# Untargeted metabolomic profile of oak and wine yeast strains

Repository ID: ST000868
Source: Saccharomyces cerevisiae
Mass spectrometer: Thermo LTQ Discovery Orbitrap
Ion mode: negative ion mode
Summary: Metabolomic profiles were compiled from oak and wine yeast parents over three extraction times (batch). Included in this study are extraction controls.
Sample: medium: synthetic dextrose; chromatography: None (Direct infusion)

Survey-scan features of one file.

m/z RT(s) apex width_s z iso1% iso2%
326.626 2 2.1e5 14 - - -
656.007 3 4.8e5 5 - - -
655.622 3 8.8e4 3 - - -
326.645 3 5.9e4 2 - - -
656.463 3 1.7e5 2 - - -
72.908 3 5.1e4 8 - - -
656.717 4 7.1e4 3 - - -
656.344 4 2.2e5 4 - - -
656.374 4 1.8e5 9 - - -
72.936 4 3.7e4 3 - - -
72.951 4 2.9e4 3 - - -
656.223 5 3.7e5 5 - - -
164.051 5 1.2e5 3 - - -
535.473 5 9.0e4 2 - - -
164.055 5 8.0e4 11 - - -
575.504 5 7.3e4 9 - - -
573.488 5 7.2e4 4 - - -
326.607 5 7.0e4 4 - - -
72.915 5 6.5e4 6 - - -
72.904 5 6.4e4 5 - - -
533.457 5 5.9e4 2 - - -
577.483 5 5.1e4 3 - - -
296.617 5 4.9e4 3 - - -
571.473 5 4.0e4 3 - - -
579.500 5 4.0e4 3 - - -
465.304 5 1.4e6 5 1 27 3
337.311 5 1.7e5 8 - - -
421.226 5 1.7e5 3 - - -
164.004 5 8.1e4 3 - - -
493.335 5 6.4e4 5 - - -
259.022 5 5.9e4 5 - - -
280.742 5 5.2e4 4 - - -
355.321 5 4.6e4 2 - - -
72.889 5 4.0e4 5 - - -
51.701 5 3.5e4 2 - - -
655.937 6 2.8e5 3 - - -
267.233 6 1.0e5 7 - - -
365.342 6 8.4e4 10 - - -
195.545 6 5.3e4 6 - - -
253.217 6 2.9e5 9 - - -
163.993 6 7.9e4 6 - - -
314.877 6 5.1e4 4 - - -
163.890 6 4.8e4 5 - - -
485.925 6 4.5e4 6 - - -
127.052 6 3.1e4 8 - - -
451.329 6 2.9e4 5 - - -
656.199 7 4.0e5 3 - - -
164.058 7 9.9e4 8 - - -
326.639 7 8.6e4 3 - - -
72.881 7 6.9e4 8 - - -
679.482 7 5.9e4 5 - - -
278.226 7 5.7e4 3 - - -
467.300 7 5.3e4 5 - - -
537.488 7 3.5e4 3 - - -
775.461 7 3.5e4 3 - - -
281.248 7 1.4e7 8 1 17 -
96.960 7 1.0e7 4 - - -
283.264 7 9.0e6 11 1 18 1
255.233 7 8.8e6 10 1 17 -
194.928 7 2.0e6 6 - - -
227.202 7 1.5e6 9 1 16 -
279.233 7 1.0e6 8 1 17 7
309.280 7 7.0e5 8 1 23 -
656.615 7 3.0e5 3 - - -
656.588 7 2.6e5 3 - - -
299.259 7 2.2e5 8 1 20 -
303.233 7 1.7e5 8 1 24 -
196.923 7 1.4e5 6 - - -
305.248 7 1.1e5 7 - - -
78.959 7 9.4e4 11 - - -
164.146 7 8.3e4 3 - - -
325.311 7 8.2e4 11 - - -
199.170 7 8.1e4 7 - - -
164.133 7 6.9e4 3 - - -
370.804 7 6.9e4 7 - - -
131.035 7 6.8e4 15 - - -
72.957 7 6.8e4 2 - - -
295.264 7 6.2e4 7 - - -
679.498 7 5.9e4 3 - - -
97.960 7 5.8e4 9 - - -
130.088 7 5.4e4 12 - - -
72.947 7 4.2e4 5 - - -
326.583 7 3.6e4 8 - - -
79.958 8 8.7e5 7 - - -
98.956 8 4.2e5 8 - - -
216.909 8 3.9e5 8 - - -
241.217 8 3.5e5 8 1 15 -
656.433 8 2.7e5 3 - - -
339.327 8 2.6e5 12 - - -
330.851 8 1.7e5 6 - - -
367.358 8 1.2e5 12 - - -
461.312 8 1.0e5 5 - - -
297.280 8 7.3e4 11 - - -
234.883 8 6.7e4 8 - - -
218.905 8 4.8e4 7 - - -
164.116 8 4.4e4 8 - - -
277.217 8 4.3e4 6 - - -
357.008 8 3.6e4 4 - - -
70.312 8 3.4e4 7 - - -
149.046 8 2.8e4 3 - - -
269.248 8 4.3e5 10 1 20 -
311.295 8 3.9e5 12 - - -
297.243 8 8.6e4 8 - - -
504.728 8 8.1e4 6 - - -
98.965 8 7.5e4 8 - - -
326.647 8 7.4e4 6 - - -
466.773 8 7.4e4 5 - - -
72.844 8 4.5e4 3 - - -
81.953 8 3.2e4 4 - - -
232.883 9 1.8e6 8 - - -
89.025 9 5.2e5 7 - - -
655.752 9 3.1e5 4 - - -
655.779 9 2.4e5 2 - - -
119.035 9 2.1e5 14 - - -
352.833 9 1.3e5 7 - - -
171.139 9 1.2e5 9 - - -
234.878 9 1.1e5 9 - - -
87.009 9 7.4e4 9 - - -
254.221 9 6.9e4 5 - - -
343.321 9 4.5e4 10 - - -
72.871 9 4.3e4 4 - - -
655.852 9 4.2e5 5 - - -
368.807 9 2.9e5 7 - - -
655.937 9 2.7e5 4 - - -
164.001 9 1.3e5 3 - - -
271.228 9 1.2e5 11 - - -
72.878 9 8.6e4 2 - - -
257.240 9 8.3e4 10 - - -
163.929 9 5.7e4 3 - - -
72.863 9 5.5e4 13 - - -
655.806 10 3.3e5 4 3 88 -
655.682 10 2.7e5 3 3 163 -
435.296 10 7.0e4 8 - - -
353.342 10 5.7e4 15 - - -
72.882 10 5.0e4 9 - - -
283.249 10 4.7e4 5 - - -
178.963 10 4.1e4 11 - - -
72.849 10 2.7e4 3 - - -
312.298 10 8.8e4 11 - - -
488.755 10 7.1e4 5 - - -
163.958 10 5.3e4 6 - - -
72.904 10 4.9e4 3 - - -
96.960 11 7.9e6 4 - - -
655.993 11 2.7e5 3 - - -
102.056 11 9.4e4 12 - - -
164.016 11 8.8e4 5 - - -
72.899 11 7.9e4 10 - - -
164.021 11 7.9e4 15 - - -
116.072 11 7.2e4 8 - - -
298.943 11 6.0e4 10 - - -
180.060 11 5.2e4 11 - - -
233.883 11 2.6e4 2 - - -
194.937 11 4.4e5 11 - - -
655.921 11 2.8e5 5 - - -
655.602 11 2.1e5 4 - - -
128.036 11 9.7e4 9 - - -
340.330 11 6.2e4 11 - - -
72.839 11 3.9e4 6 - - -
72.842 11 3.7e4 6 - - -
149.046 11 3.2e4 5 - - -
390.789 11 3.1e4 3 - - -
404.044 11 2.9e4 4 - - -
495.042 12 1.6e5 12 - - -
164.043 12 8.3e4 4 - - -
325.184 12 7.9e4 5 - - -
463.327 12 6.4e4 10 - - -
164.084 12 6.2e4 6 - - -
434.928 12 5.7e4 7 - - -
72.923 12 5.2e4 2 - - -
299.202 12 5.0e4 6 - - -
88.041 12 5.0e4 13 - - -
277.023 12 5.8e5 6 - - -
656.076 12 4.2e5 4 3 76 -
91.040 12 1.4e5 11 - - -
272.056 12 1.1e5 5 - - -
265.148 12 1.0e5 6 - - -
311.168 12 9.8e4 4 - - -
164.019 12 7.6e4 3 - - -
299.005 12 3.9e4 13 - - -
118.942 12 3.5e4 13 - - -
72.943 12 3.5e4 9 - - -
303.950 12 2.4e4 3 - - -
146.046 12 4.4e5 11 - - -
655.709 12 3.0e5 5 - - -
232.893 12 2.0e5 14 - - -
429.373 12 1.7e5 12 1 44 -
450.902 12 1.5e5 8 - - -
72.902 12 6.1e4 8 - - -
406.763 12 5.1e4 6 - - -
326.109 12 4.9e4 7 - - -
72.845 12 4.7e4 6 - - -
280.241 12 4.7e4 8 - - -
110.976 12 4.0e4 5 - - -
306.076 13 1.0e5 12 - - -
254.958 13 7.1e4 6 - - -
72.876 13 7.0e4 3 - - -
206.937 13 6.7e4 8 - - -
163.918 13 6.1e4 3 - - -
215.033 13 6.0e4 5 - - -
310.011 13 5.3e4 12 - - -
339.199 13 3.9e4 6 - - -
81.655 13 3.0e4 10 - - -
655.868 13 5.4e5 2 - - -
277.033 13 2.7e5 8 - - -
655.800 13 2.6e5 5 - - -
224.948 13 1.1e5 8 - - -
270.839 13 1.1e5 7 - - -
163.963 13 9.8e4 5 - - -
216.919 13 6.4e4 13 - - -
163.955 13 5.5e4 5 - - -
679.469 13 4.9e4 3 - - -
72.857 13 4.6e4 5 - - -
655.087 13 4.4e4 6 - - -
412.956 13 3.8e4 8 - - -
114.056 13 3.2e4 7 - - -
383.352 13 3.0e4 5 - - -
72.835 13 2.6e4 4 - - -
656.101 14 2.7e5 3 - - -
164.009 14 1.1e5 7 - - -
163.989 14 8.2e4 8 - - -
72.884 14 7.2e4 5 - - -
195.051 14 6.0e4 8 - - -
280.985 14 5.5e4 7 - - -
270.848 14 2.6e4 2 - - -
656.213 14 3.3e5 3 - - -
656.087 14 2.6e5 8 - - -
161.046 14 1.9e5 15 - - -
656.384 14 1.6e5 4 - - -
164.031 14 9.0e4 6 - - -
195.551 14 5.9e4 13 - - -
179.056 15 7.1e5 15 - - -
101.025 15 4.1e5 15 - - -
145.062 15 3.7e5 10 - - -
113.025 15 3.2e5 19 - - -
71.014 15 2.7e5 15 - - -
59.014 15 1.9e5 15 - - -
314.979 15 1.9e5 12 - - -
174.089 15 1.5e5 7 - - -
143.035 15 1.4e5 14 - - -
131.083 15 1.4e5 16 - - -
156.991 15 1.4e5 9 - - -
184.002 15 9.3e4 8 - - -
132.030 15 9.2e4 6 - - -
164.075 15 8.0e4 4 - - -
164.048 15 7.4e4 6 - - -
72.925 15 7.3e4 2 - - -
397.075 15 6.7e4 6 - - -
319.925 15 5.5e4 10 - - -
254.865 15 4.9e4 5 - - -
164.101 15 4.9e4 2 - - -
354.151 15 4.6e4 5 - - -
72.927 15 4.2e4 5 - - -
281.979 15 4.0e4 6 - - -
175.061 15 3.9e4 5 - - -
359.119 15 2.9e5 8 1 13 -
134.916 15 1.7e5 14 - - -
325.125 15 1.1e5 6 - - -
656.535 15 1.1e5 3 - - -
168.991 15 1.0e5 10 - - -
352.935 15 8.4e4 9 - - -
656.901 15 7.9e4 5 - - -
217.012 15 7.9e4 8 - - -
656.791 15 7.5e4 2 - - -
72.930 15 5.9e4 4 - - -
115.040 15 5.7e4 14 - - -
164.107 15 4.6e4 7 - - -
364.066 15 4.1e4 2 - - -
308.795 15 3.9e4 7 - - -
532.997 15 3.8e4 3 - - -
244.893 15 3.5e4 9 - - -
573.489 15 3.5e4 3 - - -
75.009 15 2.9e4 7 - - -
655.981 16 3.0e5 2 - - -
655.866 16 2.8e5 2 - - -
72.879 16 9.6e4 6 - - -
163.954 16 7.1e4 5 - - -
95.014 16 6.8e4 20 - - -
194.947 17 8.6e4 6 - - -
254.967 17 4.8e4 5 - - -
656.762 17 3.7e4 6 - - -
655.746 17 3.3e5 5 - - -
655.574 17 3.0e5 4 - - -
163.969 17 1.3e5 5 - - -
655.445 17 1.1e5 4 - - -
163.920 17 7.0e4 5 - - -
314.988 17 5.1e4 7 - - -
183.018 17 4.2e4 7 - - -
157.027 17 4.1e4 5 - - -
232.929 17 4.0e4 5 - - -
127.052 17 2.7e4 2 - - -
656.054 18 3.3e5 4 - - -
656.147 18 2.0e5 4 - - -
656.203 18 1.7e5 5 - - -
656.442 18 1.6e5 3 - - -
72.895 18 5.2e4 10 - - -
72.901 18 5.2e4 10 - - -
699.700 18 4.4e4 13 - - -
655.373 18 1.3e5 3 - - -
72.833 18 5.1e4 2 - - -
163.964 19 1.1e5 8 - - -
57.035 19 1.0e5 14 - - -
272.828 19 5.8e4 7 - - -
173.104 19 5.8e4 15 - - -
232.902 19 5.6e4 6 - - -
261.002 19 4.5e4 5 - - -
238.859 19 4.1e4 7 - - -
190.882 19 3.7e4 8 - - -
158.970 19 8.9e4 9 - - -
655.891 20 4.5e5 3 - - -
656.112 20 1.6e5 5 - - -
163.985 20 1.2e5 7 - - -
163.959 20 1.1e5 3 - - -
164.000 20 9.6e4 5 - - -
93.035 20 3.5e4 6 - - -
655.506 20 3.1e5 4 - - -
163.858 20 6.2e4 5 - - -
655.320 21 1.2e5 4 - - -
655.236 21 1.2e5 4 - - -
163.900 21 9.4e4 9 - - -
163.873 21 6.9e4 6 - - -
72.847 21 6.9e4 8 - - -
679.504 21 5.5e4 7 - - -
72.829 21 5.1e4 4 - - -
72.808 21 3.2e4 3 - - -
163.788 21 2.3e4 3 - - -
116.960 21 7.7e4 9 - - -
163.864 21 5.9e4 14 - - -
72.814 21 5.0e4 2 - - -
72.824 21 4.5e4 3 - - -
72.817 21 4.3e4 3 - - -
154.916 21 4.3e4 7 - - -
163.815 21 4.1e4 3 - - -
72.815 21 3.2e4 4 - - -
272.838 21 3.0e4 3 - - -
655.542 22 3.5e5 5 - - -
326.606 22 2.2e5 3 - - -
159.007 22 2.1e5 8 - - -
163.895 22 8.6e4 6 - - -
655.188 22 8.4e4 6 - - -
163.906 22 7.8e4 5 - - -
72.856 22 6.2e4 4 - - -
336.817 22 5.9e4 6 - - -
72.844 22 5.9e4 8 - - -
196.926 22 4.9e4 7 - - -
163.840 22 4.2e4 6 - - -
163.834 22 4.0e4 3 - - -
419.480 22 4.0e4 5 - - -
99.043 22 2.9e4 4 - - -
655.704 22 5.1e5 5 - - -
655.746 22 3.2e5 3 - - -
236.861 22 2.2e5 8 - - -
72.858 22 9.1e4 8 - - -
160.949 22 8.2e4 11 - - -
163.924 22 8.0e4 6 - - -
196.962 22 5.3e4 8 - - -
182.931 22 4.7e4 11 - - -
419.490 22 3.2e4 5 - - -
655.841 23 4.5e5 6 - - -
655.814 23 3.0e5 5 - - -
59.050 23 2.5e5 14 - - -
157.064 23 1.7e5 11 - - -
115.017 23 1.3e5 11 - - -
163.946 23 7.2e4 10 - - -
293.179 23 5.7e4 7 - - -
163.848 23 5.3e4 3 - - -
320.843 23 4.9e4 6 - - -
655.970 23 4.6e5 5 - - -
163.998 23 1.3e5 4 - - -
220.887 23 1.2e5 8 - - -
198.905 23 1.2e5 10 - - -
164.012 23 1.0e5 2 - - -
163.979 23 8.0e4 14 - - -
72.886 23 7.8e4 3 - - -
180.988 23 3.7e4 4 - - -
655.622 24 3.5e5 6 - - -
163.932 24 1.5e5 2 - - -
367.105 24 1.2e5 13 - - -
72.854 24 8.7e4 5 - - -
163.918 24 7.8e4 5 - - -
72.852 24 7.6e4 5 - - -
72.836 24 3.9e4 8 - - -
72.869 24 6.9e4 5 - - -
321.163 24 3.0e4 2 - - -
196.291 24 2.6e4 2 - - -
656.370 25 8.5e4 3 - - -
164.007 25 5.8e4 9 - - -
164.032 25 4.5e4 3 - - -
195.558 25 3.3e4 6 - - -
656.055 25 2.8e5 3 - - -
655.953 25 2.7e5 3 3 77 -
655.986 25 2.3e5 4 3 69 -
656.343 25 1.7e5 4 - - -
656.379 25 1.2e5 3 - - -
164.021 25 7.7e4 3 - - -
72.906 25 6.4e4 5 - - -
164.043 25 5.6e4 6 - - -
164.070 25 4.2e4 2 - - -
337.204 25 3.7e4 3 - - -
164.058 25 3.3e4 6 - - -
655.922 26 5.1e5 4 - - -
